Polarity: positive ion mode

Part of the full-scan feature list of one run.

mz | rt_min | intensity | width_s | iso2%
803.472 | 16.65 | 2.6e2 | 3 | -
149.023 | 16.65 | 1.7e2 | 3 | -
413.236 | 16.66 | 1.3e3 | 4 | -
391.259 | 16.66 | 5.7e2 | 3 | -
393.273 | 16.68 | 3.0e2 | 5 | -
536.129 | 16.81 | 9.8e1 | 6 | -
620.556 | 16.87 | 8.9e1 | 13 | -
594.540 | 16.93 | 9.8e1 | 7 | -
413.243 | 16.94 | 1.3e2 | 4 | -
251.171 | 16.97 | 1.1e2 | 6 | -
360.302 | 16.99 | 2.3e2 | 5 | -
697.596 | 16.99 | 2.0e2 | 4 | -
303.288 | 16.99 | 1.2e2 | 4 | -
341.511 | 16.99 | 1.2e2 | 3 | -
675.616 | 17.00 | 4.9e3 | 4 | 14
338.857 | 17.00 | 1.9e3 | 4 | -
339.112 | 17.00 | 1.2e3 | 3 | -
340.008 | 17.00 | 1.1e3 | 3 | -
321.294 | 17.00 | 8.6e2 | 4 | -
339.861 | 17.00 | 7.8e2 | 3 | -
340.761 | 17.00 | 7.3e2 | 3 | -
406.298 | 17.00 | 6.5e2 | 4 | -
339.633 | 17.00 | 6.3e2 | 3 | -
341.280 | 17.00 | 4.3e2 | 3 | -
340.149 | 17.00 | 4.3e2 | 3 | -
340.254 | 17.00 | 3.8e2 | 3 | -
340.907 | 17.00 | 3.3e2 | 2 | -
338.988 | 17.00 | 3.1e2 | 3 | -
339.495 | 17.00 | 2.4e2 | 4 | -
341.655 | 17.00 | 1.2e2 | 4 | -
374.286 | 17.00 | 1.0e2 | 4 | -
266.162 | 17.01 | 2.9e2 | 5 | -
228.187 | 17.01 | 2.4e2 | 6 | -
284.171 | 17.01 | 1.1e2 | 4 | -
250.166 | 17.01 | 5.1e2 | 7 | -
312.307 | 17.01 | 5.0e2 | 4 | -
341.363 | 17.01 | 1.0e2 | 4 | -
620.556 | 17.05 | 1.0e2 | 5 | -
610.566 | 17.06 | 9.7e1 | 7 | -
441.269 | 17.09 | 2.9e2 | 16 | -
419.289 | 17.10 | 2.0e2 | 12 | -
694.435 | 17.10 | 9.3e1 | 5 | -
750.457 | 17.11 | 8.5e2 | 6 | 16
685.382 | 17.11 | 5.1e2 | 6 | 14
763.456 | 17.11 | 2.1e2 | 6 | -
663.402 | 17.11 | 2.0e2 | 6 | -
708.454 | 17.11 | 1.9e2 | 3 | -
764.469 | 17.12 | 4.2e2 | 6 | -
608.558 | 17.12 | 1.2e2 | 10 | -
747.463 | 17.12 | 1.0e2 | 5 | -
742.436 | 17.12 | 9.7e1 | 6 | -
604.533 | 17.13 | 9.0e1 | 11 | -
624.582 | 17.14 | 9.2e1 | 8 | -
636.585 | 17.15 | 1.2e2 | 15 | -
646.566 | 17.17 | 1.1e2 | 22 | -
610.575 | 17.17 | 9.2e1 | 8 | -
590.520 | 17.17 | 9.2e1 | 6 | -
578.518 | 17.18 | 9.3e1 | 3 | -
606.546 | 17.19 | 1.1e2 | 17 | -
582.545 | 17.20 | 9.4e1 | 25 | -
664.607 | 17.21 | 9.7e1 | 13 | -
596.566 | 17.21 | 9.0e1 | 6 | -
226.945 | 17.22 | 1.0e2 | 8 | -
594.544 | 17.23 | 1.3e2 | 22 | -
596.557 | 17.23 | 1.0e2 | 22 | -
650.595 | 17.23 | 1.1e2 | 24 | -
632.556 | 17.23 | 1.1e2 | 15 | -
620.558 | 17.24 | 1.2e2 | 23 | -
608.555 | 17.25 | 1.3e2 | 14 | -
620.564 | 17.25 | 1.1e2 | 5 | -
604.528 | 17.25 | 9.6e1 | 6 | -
676.605 | 17.25 | 9.2e1 | 8 | -
678.617 | 17.25 | 9.0e1 | 12 | -
648.579 | 17.27 | 1.1e2 | 17 | -
578.512 | 17.27 | 1.1e2 | 10 | -
564.504 | 17.27 | 9.7e1 | 20 | -
664.598 | 17.28 | 1.1e2 | 6 | -
644.543 | 17.28 | 9.6e1 | 5 | -
634.570 | 17.28 | 1.2e2 | 38 | -
636.583 | 17.28 | 1.1e2 | 23 | -
618.542 | 17.29 | 1.0e2 | 9 | -
421.303 | 17.30 | 9.6e1 | 8 | -
621.382 | 17.31 | 3.8e2 | 12 | -
622.397 | 17.31 | 1.4e2 | 10 | -
592.529 | 17.32 | 1.2e2 | 27 | -
638.594 | 17.34 | 9.8e1 | 6 | -
580.531 | 17.38 | 1.1e2 | 48 | -
644.539 | 17.39 | 9.0e1 | 4 | -
621.386 | 17.39 | 3.4e2 | 7 | -
610.565 | 17.39 | 1.1e2 | 15 | -
226.948 | 17.39 | 1.0e2 | 4 | -
578.519 | 17.39 | 9.9e1 | 28 | -
652.605 | 17.39 | 8.8e1 | 15 | -
594.547 | 17.40 | 1.2e2 | 8 | -
566.517 | 17.41 | 9.9e1 | 47 | -
608.550 | 17.42 | 1.3e2 | 9 | -
660.579 | 17.42 | 9.4e1 | 27 | -
646.557 | 17.43 | 9.1e1 | 3 | -
821.464 | 17.44 | 2.0e2 | 15 | -
618.548 | 17.44 | 1.0e2 | 4 | -
604.528 | 17.44 | 9.7e1 | 11 | -
678.603 | 17.44 | 9.0e1 | 6 | -
646.570 | 17.45 | 9.6e1 | 6 | -
608.561 | 17.46 | 1.2e2 | 15 | -
632.555 | 17.46 | 1.1e2 | 20 | -
650.601 | 17.47 | 1.0e2 | 9 | -
662.598 | 17.47 | 9.1e1 | 12 | -
624.576 | 17.48 | 1.1e2 | 3 | -
662.591 | 17.50 | 8.7e1 | 7 | -
621.391 | 17.51 | 1.5e2 | 5 | -
606.542 | 17.51 | 1.2e2 | 16 | -
568.534 | 17.51 | 9.0e1 | 32 | -
620.553 | 17.52 | 1.2e2 | 17 | -
622.569 | 17.54 | 1.3e2 | 31 | -
596.554 | 17.54 | 9.3e1 | 10 | -
648.585 | 17.55 | 1.0e2 | 16 | -
552.500 | 17.55 | 9.6e1 | 10 | -
144.980 | 17.61 | 3.3e2 | 3 | -
146.981 | 17.61 | 1.8e2 | 4 | -
103.961 | 17.61 | 9.7e1 | 7 | -
265.954 | 17.62 | 1.2e2 | 19 | -
265.950 | 17.65 | 1.2e2 | 3 | -
648.578 | 17.65 | 9.8e1 | 5 | -
594.544 | 17.65 | 8.9e1 | 9 | -
158.963 | 17.66 | 1.6e2 | 14 | -
634.824 | 17.67 | 1.7e2 | 11 | -
906.744 | 17.67 | 1.2e2 | 9 | -
974.721 | 17.67 | 9.9e1 | 8 | -
634.567 | 17.67 | 9.4e1 | 5 | -
702.809 | 17.68 | 1.7e2 | 6 | -
702.800 | 17.69 | 1.7e2 | 10 | -
770.782 | 17.69 | 1.7e2 | 11 | -
226.944 | 17.70 | 3.5e2 | 13 | -
838.763 | 17.70 | 1.6e2 | 8 | -
622.572 | 17.70 | 9.8e1 | 5 | -
430.886 | 17.71 | 2.9e2 | 11 | -
566.846 | 17.71 | 1.8e2 | 11 | -
498.867 | 17.71 | 1.5e2 | 12 | -
650.587 | 17.71 | 1.0e2 | 4 | -
362.906 | 17.72 | 1.6e2 | 13 | -
620.557 | 17.75 | 1.0e2 | 6 | -
662.590 | 17.75 | 9.4e1 | 7 | -
592.525 | 17.75 | 8.9e1 | 10 | -
650.592 | 17.76 | 9.0e1 | 5 | -
622.563 | 17.77 | 9.8e1 | 3 | -
606.537 | 17.77 | 9.6e1 | 11 | -
594.537 | 17.77 | 9.6e1 | 4 | -
608.557 | 17.77 | 1.2e2 | 14 | -
265.953 | 17.77 | 1.2e2 | 8 | -
144.982 | 17.79 | 2.4e2 | 11 | -
636.582 | 17.79 | 9.9e1 | 7 | -
149.953 | 17.82 | 2.6e2 | 2 | -
302.878 | 17.82 | 1.2e2 | 2 | -
102.035 | 17.82 | 1.1e2 | 2 | -
112.520 | 17.82 | 9.7e1 | 2 | -
115.968 | 17.83 | 1.5e2 | 3 | -
243.875 | 17.83 | 2.2e2 | 3 | -
223.982 | 17.83 | 1.1e2 | 5 | -
303.872 | 17.83 | 9.9e1 | 3 | -
242.876 | 17.87 | 1.1e2 | 6 | -
258.877 | 17.88 | 1.6e2 | 5 | -
213.885 | 17.88 | 9.7e1 | 4 | -
313.797 | 17.88 | 9.4e1 | 2 | -
241.874 | 17.89 | 4.8e2 | 7 | -
128.954 | 17.93 | 1.8e2 | 20 | -
111.984 | 17.93 | 1.1e2 | 8 | -
130.967 | 17.94 | 2.9e2 | 12 | -
154.985 | 17.94 | 1.7e2 | 6 | -
303.870 | 17.94 | 8.8e1 | 6 | -
158.959 | 17.94 | 4.4e2 | 20 | -
110.021 | 17.94 | 2.0e2 | 18 | -
258.875 | 17.94 | 1.5e2 | 28 | -
154.989 | 17.98 | 1.6e2 | 12 | -
111.979 | 18.03 | 9.9e1 | 6 | -
186.955 | 18.05 | 9.1e1 | 15 | -
113.964 | 18.06 | 6.0e2 | 31 | -
141.956 | 18.14 | 6.2e2 | 51 | -
246.856 | 18.16 | 1.2e2 | 10 | -
246.853 | 18.22 | 1.4e2 | 17 | -
128.955 | 18.26 | 9.1e1 | 22 | -
